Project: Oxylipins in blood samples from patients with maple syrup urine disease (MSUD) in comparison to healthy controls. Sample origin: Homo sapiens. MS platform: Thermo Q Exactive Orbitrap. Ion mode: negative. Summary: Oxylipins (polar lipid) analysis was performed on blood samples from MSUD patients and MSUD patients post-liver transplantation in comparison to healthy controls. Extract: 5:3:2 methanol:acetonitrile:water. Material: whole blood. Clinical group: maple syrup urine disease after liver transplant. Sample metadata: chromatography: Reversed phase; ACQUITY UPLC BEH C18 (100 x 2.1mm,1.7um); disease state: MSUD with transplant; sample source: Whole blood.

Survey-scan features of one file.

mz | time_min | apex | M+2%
616.291 | 2.67 | 3.9e4 | -
221.030 | 2.67 | 3.8e4 | -
197.118 | 2.67 | 1.1e5 | -
397.072 | 2.67 | 6.1e4 | -
237.111 | 2.67 | 5.1e4 | -
271.155 | 2.67 | 4.4e4 | -
511.255 | 2.67 | 3.6e4 | -
165.128 | 2.68 | 7.0e4 | -
269.130 | 2.68 | 3.7e4 | -
333.208 | 2.69 | 2.5e5 | -
427.216 | 2.69 | 1.7e5 | -
241.144 | 2.69 | 1.1e5 | -
223.134 | 2.69 | 4.9e4 | -
532.233 | 2.69 | 3.7e4 | -
160.975 | 2.69 | 2.3e5 | -
176.951 | 2.69 | 5.1e4 | -
375.120 | 2.69 | 4.4e4 | -
248.900 | 2.70 | 1.3e5 | -
252.073 | 2.70 | 8.6e4 | -
170.832 | 2.70 | 6.5e4 | -
167.107 | 2.70 | 4.1e4 | -
178.948 | 2.70 | 1.4e5 | -
327.135 | 2.70 | 1.2e5 | -
210.113 | 2.70 | 3.8e4 | -
180.921 | 2.70 | 3.7e4 | -
257.176 | 2.70 | 3.6e4 | -
209.118 | 2.71 | 1.1e5 | -
145.035 | 2.71 | 8.5e4 | -
114.950 | 2.71 | 6.5e4 | -
113.988 | 2.71 | 6.5e4 | -
472.661 | 2.71 | 5.5e4 | -
156.998 | 2.72 | 1.2e5 | -
116.924 | 2.72 | 4.4e4 | -
127.086 | 2.72 | 3.5e4 | -
136.939 | 2.72 | 4.7e4 | -
174.030 | 2.72 | 3.8e4 | -
413.219 | 2.72 | 3.7e4 | -
193.035 | 2.73 | 2.0e5 | -
336.658 | 2.73 | 1.8e5 | -
201.076 | 2.73 | 4.2e4 | -
168.835 | 2.73 | 4.1e4 | -
373.141 | 2.74 | 2.5e5 | -
147.029 | 2.74 | 1.0e5 | -
395.123 | 2.74 | 3.6e4 | -
472.213 | 2.74 | 1.5e5 | -
616.291 | 2.74 | 1.1e5 | -
674.322 | 2.74 | 5.9e4 | -
597.236 | 2.74 | 4.1e4 | -
239.119 | 2.75 | 4.0e4 | -
343.130 | 2.75 | 1.5e5 | -
639.247 | 2.75 | 6.7e4 | -
283.109 | 2.75 | 6.5e4 | -
371.125 | 2.76 | 9.1e4 | -
629.226 | 2.76 | 6.1e4 | -
359.125 | 2.76 | 3.9e4 | -
337.143 | 2.77 | 1.8e5 | -
437.162 | 2.77 | 6.1e4 | -
775.681 | 2.77 | 4.1e4 | -
351.218 | 2.77 | 3.8e4 | -
474.229 | 2.77 | 4.5e4 | -
227.090 | 2.77 | 3.9e4 | -
310.164 | 2.78 | 1.9e5 | -
113.096 | 2.78 | 4.2e4 | -
157.086 | 2.79 | 4.2e5 | -
201.149 | 2.79 | 7.0e4 | -
222.113 | 2.79 | 4.3e4 | -
254.103 | 2.79 | 3.6e4 | -
369.228 | 2.80 | 1.5e5 | -
514.223 | 2.80 | 1.2e5 | -
286.970 | 2.80 | 7.4e4 | -
431.229 | 2.80 | 7.2e4 | -
232.922 | 2.80 | 6.3e4 | -
307.907 | 2.80 | 5.2e4 | -
225.074 | 2.80 | 4.5e4 | -
532.234 | 2.80 | 4.0e4 | -
143.045 | 2.80 | 3.7e4 | -
331.130 | 2.80 | 3.6e4 | -
201.134 | 2.80 | 3.6e4 | -
469.227 | 2.80 | 4.6e4 | -
522.189 | 2.81 | 1.2e5 | -
176.959 | 2.81 | 7.9e4 | -
515.287 | 2.81 | 5.2e4 | -
205.134 | 2.81 | 4.7e4 | -
116.931 | 2.81 | 4.5e4 | -
289.054 | 2.81 | 3.9e4 | -
169.086 | 2.82 | 3.8e5 | -
160.975 | 2.82 | 2.2e5 | -
251.096 | 2.82 | 1.2e5 | -
514.285 | 2.82 | 8.1e4 | -
215.051 | 2.82 | 7.7e4 | -
149.044 | 2.82 | 5.3e4 | -
415.216 | 2.82 | 4.8e4 | -
214.116 | 2.82 | 3.9e4 | -
141.091 | 2.83 | 1.2e5 | -
399.213 | 2.83 | 3.9e4 | -
213.113 | 2.84 | 3.0e5 | -
268.983 | 2.84 | 1.1e5 | -
175.064 | 2.84 | 5.0e4 | -
174.963 | 2.84 | 4.5e4 | -
190.948 | 2.85 | 3.9e4 | -
223.097 | 2.85 | 3.8e4 | -
312.973 | 2.85 | 3.8e4 | -
254.623 | 2.85 | 2.3e5 | -
510.254 | 2.85 | 1.2e5 | -
343.130 | 2.85 | 9.3e4 | -
445.245 | 2.85 | 5.5e4 | -
301.166 | 2.85 | 4.1e4 | -
265.144 | 2.87 | 6.5e4 | -
249.113 | 2.87 | 1.5e5 | -
497.240 | 2.87 | 1.1e5 | -
371.244 | 2.87 | 6.3e4 | -
188.951 | 2.87 | 4.8e4 | -
528.264 | 2.88 | 1.5e5 | -
263.628 | 2.88 | 9.6e4 | -
427.216 | 2.88 | 4.7e4 | -
509.239 | 2.88 | 4.7e4 | -
281.619 | 2.88 | 4.3e4 | -
301.061 | 2.88 | 5.4e4 | -
395.244 | 2.88 | 3.6e4 | -
127.112 | 2.89 | 2.2e5 | -
548.264 | 2.89 | 6.0e4 | -
239.090 | 2.90 | 1.1e5 | -
179.071 | 2.90 | 6.3e4 | -
495.224 | 2.90 | 3.6e4 | -
287.952 | 2.91 | 7.0e4 | -
327.099 | 2.91 | 4.9e4 | -
437.162 | 2.92 | 2.7e5 | -
215.051 | 2.92 | 7.8e4 | -
427.133 | 2.92 | 6.5e4 | -
499.132 | 2.92 | 5.4e4 | -
139.112 | 2.92 | 4.5e4 | -
663.232 | 2.92 | 4.3e4 | -
618.307 | 2.92 | 3.9e4 | -
160.975 | 2.93 | 2.2e5 | -
505.150 | 2.93 | 4.3e4 | -
565.302 | 2.93 | 7.1e4 | -
556.234 | 2.93 | 4.4e4 | -
565.048 | 2.93 | 3.7e4 | -
180.972 | 2.94 | 1.7e5 | -
199.133 | 2.94 | 1.3e5 | -
471.242 | 2.94 | 4.4e4 | -
495.261 | 2.95 | 9.2e4 | -
367.213 | 2.95 | 5.5e4 | -
390.875 | 2.95 | 3.8e4 | -
173.117 | 2.95 | 2.7e5 | -
283.109 | 2.95 | 1.3e5 | -
399.185 | 2.96 | 1.0e5 | -
205.134 | 2.96 | 5.6e4 | -
160.975 | 2.97 | 2.2e5 | -
271.192 | 2.97 | 3.8e4 | -
448.307 | 2.98 | 6.4e4 | -
524.244 | 2.98 | 8.3e4 | -
567.319 | 2.98 | 6.3e4 | -
263.628 | 3.00 | 2.1e5 | -
343.130 | 3.00 | 1.3e5 | -
550.246 | 3.00 | 5.6e4 | -
301.166 | 3.00 | 4.4e4 | -
327.218 | 3.01 | 9.3e4 | -
289.070 | 3.01 | 8.8e4 | -
613.360 | 3.01 | 8.3e4 | -
397.221 | 3.02 | 8.4e4 | -
681.154 | 3.02 | 7.1e4 | -
255.160 | 3.02 | 5.8e4 | -
486.229 | 3.02 | 4.0e4 | -
649.143 | 3.02 | 3.9e4 | -
492.238 | 3.02 | 3.7e4 | -
213.149 | 3.03 | 2.6e5 | -
519.222 | 3.03 | 1.1e5 | -
299.187 | 3.03 | 5.1e4 | -
539.250 | 3.04 | 2.3e5 | -
290.198 | 3.04 | 1.1e5 | -
251.127 | 3.04 | 8.4e4 | -
387.185 | 3.04 | 8.0e4 | -
211.134 | 3.04 | 7.5e4 | -
165.091 | 3.04 | 6.2e4 | -
190.948 | 3.04 | 4.9e4 | -
216.879 | 3.04 | 3.9e4 | -
353.234 | 3.04 | 3.6e4 | -
465.250 | 3.05 | 3.4e5 | -
561.232 | 3.05 | 3.8e4 | -
474.228 | 3.05 | 6.6e4 | -
255.631 | 3.05 | 3.7e4 | -
501.290 | 3.06 | 5.3e4 | -
587.214 | 3.06 | 4.0e4 | -
567.318 | 3.07 | 7.6e4 | -
241.144 | 3.07 | 7.3e4 | -
241.072 | 3.07 | 3.6e4 | -
307.080 | 3.08 | 2.7e5 | -
323.045 | 3.08 | 1.5e5 | -
329.062 | 3.08 | 1.5e5 | -
295.228 | 3.08 | 1.1e5 | -
151.112 | 3.08 | 8.9e4 | -
596.321 | 3.08 | 8.5e4 | -
484.328 | 3.08 | 7.7e4 | -
307.068 | 3.08 | 7.5e4 | -
188.951 | 3.08 | 5.7e4 | -
391.033 | 3.08 | 5.7e4 | -
359.042 | 3.08 | 4.3e4 | -
217.084 | 3.08 | 4.2e4 | -
319.034 | 3.08 | 3.7e4 | -
